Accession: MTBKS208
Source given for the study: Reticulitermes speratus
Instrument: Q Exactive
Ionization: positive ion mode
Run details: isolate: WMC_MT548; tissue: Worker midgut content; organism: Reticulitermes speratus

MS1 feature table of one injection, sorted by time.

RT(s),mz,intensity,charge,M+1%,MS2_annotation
2100,814.0610,5.2e5,2,96,
2100,412.7773,5.1e5,2,75,
2100,843.0875,4.5e5,2,103,
2100,692.5241,4.2e5,1,45,
2100,445.2883,4.2e5,2,83,
2100,847.5526,4.2e5,2,118,
2100,786.3534,4.1e5,-,-,
2100,1201.3801,4.0e5,1,107,
2100,909.5331,3.8e5,1,57,
2100,1198.3717,3.2e5,-,-,
2100,1210.3720,3.1e5,-,-,
2100,881.5497,3.1e5,2,120,
2100,1013.5625,3.0e5,-,-,
2100,849.5613,2.8e5,-,-,
2100,866.5410,2.7e5,-,-,
2100,883.5179,2.3e5,-,-,
2100,511.8298,2.2e5,-,-,
2100,902.5702,2.2e5,-,-,
2100,774.5665,2.1e5,-,-,
2100,923.5297,2.0e5,-,-,
2101,816.5713,1.6e6,2,109,
2101,876.5728,9.1e5,1,65,
2101,924.4833,8.7e5,1,52,
2101,908.5119,7.4e5,-,-,
2101,945.5765,7.3e5,1,50,
2101,906.5603,4.5e5,1,64,
2101,786.7860,3.0e5,-,-,
2101,759.2221,1.8e5,-,-,
2101,234.1336,1.8e5,-,-,
2104,489.8165,3.3e5,-,-,
2104,954.5159,2.6e5,-,-,
2104,969.4836,2.1e5,-,-,
2106,748.5854,1.5e6,1,51,PC 33:0; C41H82NO8P [M+H]+
2106,673.5653,8.7e5,1,53,
2106,532.4730,6.0e5,1,52,
2106,726.5450,5.7e5,1,49,C41H77NO7P+
2106,553.4022,4.4e5,1,48,
2106,515.4460,2.4e5,-,-,
2106,882.5165,1.9e5,-,-,
2106,728.6026,1.8e5,-,-,
2108,812.5418,5.1e5,-,-,
2108,752.5599,4.4e5,1,48,
2108,628.4949,2.8e5,1,34,
2108,649.4220,2.0e5,-,-,
2108,532.5094,1.9e5,-,-,
2110,790.5593,2.4e6,1,46,
2112,810.5950,1.9e6,1,50,
2112,603.4398,3.8e5,1,41,
2112,582.5094,3.6e5,1,41,C35H64O5 [M+NH4]+
2112,846.6598,2.0e5,1,60,
2112,1436.0720,1.9e5,1,84,
2114,718.5391,2.2e7,1,42,PE 34:1; C39H76NO8P [M+H]+
2114,740.5210,4.0e6,1,44,C39H76NO8P [M+Na]+
2114,756.4949,3.1e6,1,49,C39H76KNO8P+
2114,778.4783,5.6e5,1,37,
2114,762.5030,4.2e5,1,48,
2114,577.5192,3.1e5,1,44,
2114,794.4485,2.0e5,-,-,
2117,802.4900,2.4e5,1,49,
2119,800.6163,1.4e6,1,49,
2119,745.6192,4.0e5,1,52,SM 37:1;O2; C42H85N2O6P [M+H]+
2119,562.5197,3.8e5,1,44,
2119,733.6219,3.4e5,1,44,SM 36:0;O2; C41H85N2O6P [M+H]+
2119,772.5853,3.4e5,-,-,
2119,618.4866,1.8e5,-,-,
2121,774.6018,1.0e7,1,46,
2121,728.5593,7.1e5,1,51,
2121,796.5837,5.0e5,-,-,
2121,812.5552,4.8e5,-,-,
2123,609.4527,1.6e6,1,40,
2126,587.4708,1.4e7,1,37,
2126,625.4267,3.8e6,1,37,
2126,632.5277,3.3e5,-,-,
2126,590.4689,2.2e5,-,-,
2128,701.4101,5.0e6,1,47,
2128,812.6170,1.3e6,1,49,PC 38:3; C46H86NO8P [M+H]+
2128,685.4362,1.0e6,1,50,
2128,708.5128,7.8e5,1,46,
2128,715.5742,2.3e5,1,44,
2130,744.5551,1.3e8,1,46,
2130,680.4809,3.0e7,1,44,
2130,663.4542,2.3e7,1,48,
2130,1488.1036,3.7e6,1,95,
2130,603.5355,1.5e6,1,42,C39H72O5 [M+H-H2O]+
2130,723.5120,1.5e6,1,52,
2130,1510.0854,1.2e6,1,112,
2130,844.4801,8.7e5,1,37,
2130,1526.0571,6.5e5,1,105,
2130,1143.2901,4.9e5,2,114,
2130,758.5702,4.5e5,1,54,
2130,1518.0679,4.1e5,2,96,
2130,1499.5992,4.1e5,1,116,
2130,843.4766,3.9e5,-,-,
2130,1510.5833,3.9e5,1,76,
2130,800.4757,3.7e5,1,46,
2130,435.1763,3.4e5,-,-,
2130,603.5106,3.3e5,1,47,
2130,511.3280,3.2e5,-,-,
2130,744.7668,3.0e5,-,-,
2130,1890.3418,2.8e5,-,-,
